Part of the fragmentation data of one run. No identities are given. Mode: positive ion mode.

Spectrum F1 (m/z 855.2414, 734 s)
'158.9629' '28'
'184.0736' '100'
'226.9484' '62'
'281.0518' '28'
'294.9434' '47'
'297.0987' '22'
'355.0668' '41'
'357.0600' '23'
'371.1036' '30'
'373.0961' '29'
'569.4702' '22'
'584.5068' '27'
'670.4860' '29'
'683.3322' '22'
'716.5527' '21'
'851.6978' '21'
'852.6000' '27'
'853.6080' '24'

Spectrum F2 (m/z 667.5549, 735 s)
'123.1223' '22'
'226.9571' '24'
'313.2652' '20'
'327.2420' '21'
'339.2934' '20'
'341.3021' '100'
'393.3323' '22'
'401.9436' '24'
'447.4586' '19'
'457.4029' '21'
'478.3659' '20'
'557.7098' '22'
'560.0427' '24'
'572.9982' '19'
'663.4944' '35'
'664.4977' '41'
'665.5079' '37'
'665.6223' '20'

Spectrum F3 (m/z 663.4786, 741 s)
'213.1368' '19'
'226.9492' '27'
'287.2321' '15'
'341.3006' '50'
'361.2781' '25'
'383.1408' '32'
'384.1458' '16'
'408.3117' '19'
'439.2001' '50'
'440.2082' '48'
'495.2671' '100'
'496.2685' '41'
'551.3230' '22'
'607.3916' '33'
'608.3912' '27'
'620.1528' '18'
'660.5399' '22'
'661.4619' '26'

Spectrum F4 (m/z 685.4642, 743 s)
'124.0843' '10'
'223.0609' '12'
'230.1192' '10'
'281.0497' '16'
'282.0500' '10'
'285.2208' '10'
'286.0143' '11'
'317.2281' '11'
'338.9547' '10'
'341.0117' '15'
'345.0104' '10'
'429.0880' '13'
'440.2197' '10'
'546.4518' '10'
'665.4509' '16'
'682.4681' '11'
'683.4377' '100'
'683.5035' '20'

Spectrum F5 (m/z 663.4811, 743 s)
'203.1773' '15'
'226.9489' '12'
'251.0465' '12'
'278.2750' '8'
'341.3048' '12'
'342.3017' '8'
'383.1381' '26'
'399.3918' '9'
'439.2023' '41'
'440.2050' '11'
'495.2644' '100'
'496.2682' '17'
'551.3256' '21'
'552.3284' '14'
'607.3917' '16'
'608.3890' '10'
'660.5276' '12'
'661.4804' '17'

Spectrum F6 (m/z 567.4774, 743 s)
'151.1498' '42'
'172.0753' '47'
'218.0823' '45'
'226.9517' '88'
'264.2681' '100'
'265.2717' '57'
'294.9350' '69'
'362.9248' '69'
'385.2107' '43'
'408.3689' '94'
'409.2847' '46'
'428.9309' '43'
'430.9055' '57'
'431.9523' '44'
'547.5243' '63'
'550.4133' '91'
'564.5270' '53'
'565.2892' '73'

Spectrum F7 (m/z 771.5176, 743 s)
'105.9497' '35'
'108.0860' '35'
'158.9694' '50'
'179.0045' '34'
'184.0764' '100'
'198.9739' '44'
'210.9957' '34'
'226.9503' '65'
'304.9091' '41'
'377.1356' '37'
'413.2022' '38'
'484.8197' '43'
'498.8951' '77'
'566.8851' '68'
'614.1522' '34'
'767.5353' '34'
'769.4622' '84'
'769.6624' '39'

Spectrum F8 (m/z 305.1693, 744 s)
'127.0514' '53'
'128.0918' '48'
'158.9718' '50'
'159.9801' '42'
'177.0216' '37'
'195.0005' '52'
'230.0950' '48'
'231.0647' '41'
'231.0859' '36'
'241.1738' '41'
'275.0324' '37'
'277.0378' '40'
'283.9084' '35'
'301.1238' '54'
'303.1077' '70'
'303.1207' '55'
'303.1349' '33'
'303.1420' '100'

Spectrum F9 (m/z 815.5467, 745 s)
'151.1473' '62'
'184.0678' '100'
'226.9475' '81'
'294.9451' '76'
'364.4061' '66'
'380.7371' '74'
'498.8141' '67'
'539.9567' '66'
'567.4390' '63'
'613.8857' '63'
'620.4839' '62'
'645.4843' '92'
'649.1490' '65'
'675.4798' '72'
'812.1088' '64'
'812.5398' '67'
'813.6460' '62'
'813.7112' '63'

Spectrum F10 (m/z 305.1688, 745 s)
'124.8925' '44'
'158.9805' '37'
'232.9895' '45'
'243.1371' '53'
'263.3251' '65'
'275.0425' '34'
'277.0390' '35'
'298.2968' '43'
'303.1078' '100'

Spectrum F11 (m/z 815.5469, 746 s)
'146.9813' '100'
'184.0744' '55'
'203.1890' '47'
'215.1458' '36'
'226.9516' '48'
'339.2850' '36'
'446.2812' '37'
'527.3380' '39'
'536.5009' '38'
'547.4777' '50'
'595.1386' '36'
'601.3867' '37'
'693.4413' '53'
'727.4982' '47'
'752.5212' '66'
'811.8782' '45'
'812.5565' '52'
'813.6120' '38'

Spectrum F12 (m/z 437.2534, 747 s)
'136.1104' '90'
'155.0692' '97'
'228.9563' '74'
'232.9745' '95'
'256.1434' '95'
'263.1478' '97'
'302.9775' '75'
'331.1806' '97'
'348.4193' '74'
'353.1216' '86'
'370.0917' '70'
'370.1950' '63'
'397.2804' '74'
'411.0989' '90'
'434.3299' '70'
'435.2236' '100'
'435.3339' '84'

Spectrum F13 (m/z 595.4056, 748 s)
'171.0589' '67'
'216.9185' '86'
'253.0161' '75'
'268.9655' '67'
'318.3204' '65'
'340.1866' '76'
'362.9343' '70'
'364.7026' '79'
'406.2156' '86'
'415.2997' '88'
'456.0631' '66'
'488.8890' '67'
'509.2891' '79'
'526.2921' '100'
'531.3421' '66'
'592.5010' '80'
'592.9313' '72'
'593.5717' '67'

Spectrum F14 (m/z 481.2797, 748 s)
'105.0669' '29'
'172.1691' '33'
'227.1471' '29'
'259.1221' '28'
'263.9837' '31'
'275.1674' '27'
'326.0695' '27'
'404.3692' '31'
'412.1595' '28'
'424.1893' '38'
'435.3287' '34'
'441.2994' '100'
'442.2968' '29'
'462.1631' '27'
'463.2758' '34'
'464.2012' '28'
'478.2843' '38'
'479.2496' '28'

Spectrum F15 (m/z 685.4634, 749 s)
'191.2267' '7'
'226.9641' '6'
'235.2141' '7'
'243.1272' '6'
'256.1458' '7'
'284.1297' '6'
'317.2208' '6'
'342.0271' '8'
'351.3805' '6'
'379.9145' '6'
'403.8610' '6'
'437.2483' '7'
'442.2295' '7'
'617.5025' '10'
'661.8624' '7'
'683.4343' '100'
'683.5181' '7'
'683.5961' '12'

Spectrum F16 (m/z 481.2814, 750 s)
'159.0654' '83'
'226.9551' '64'
'242.1108' '49'
'308.1971' '53'
'323.1372' '55'
'327.1982' '62'
'347.0419' '56'
'391.6525' '53'
'394.0816' '51'
'405.2335' '67'
'431.0511' '66'
'437.2399' '52'
'441.2982' '100'
'474.7965' '57'
'478.2994' '79'
'479.2111' '67'
'479.2436' '54'
'479.2774' '75'

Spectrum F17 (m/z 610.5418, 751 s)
'157.1096' '4'
'187.2064' '5'
'215.1398' '5'
'226.9506' '5'
'282.2902' '5'
'319.1435' '5'
'360.2822' '5'
'417.1516' '5'
'434.2931' '5'
'523.4872' '5'
'524.8992' '5'
'526.2584' '5'
'539.3768' '5'
'546.4991' '7'
'591.4551' '5'
'594.5431' '5'
'608.4278' '5'
'610.5400' '100'

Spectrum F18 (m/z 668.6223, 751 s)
'108.0843' '10'
'122.0962' '10'
'165.0798' '9'
'226.9624' '26'
'231.1833' '10'
'254.1862' '9'
'265.9832' '10'
'271.1620' '9'
'294.9473' '14'
'311.3076' '10'
'324.2247' '10'
'329.2594' '9'
'347.8353' '14'
'452.1434' '9'
'498.9270' '11'
'612.0742' '11'
'648.3098' '9'
'668.6234' '100'

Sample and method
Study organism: Homo sapiens
Instrument: maXis
Preparation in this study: Samples extracted with ethyl acetate or methanol; analysed by LC-MS/MS on a maXis qTOF instrument.
This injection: clinical group: cystic fibrosis; extract: methanol
Project: Lung cysticFibrosis tandemMS
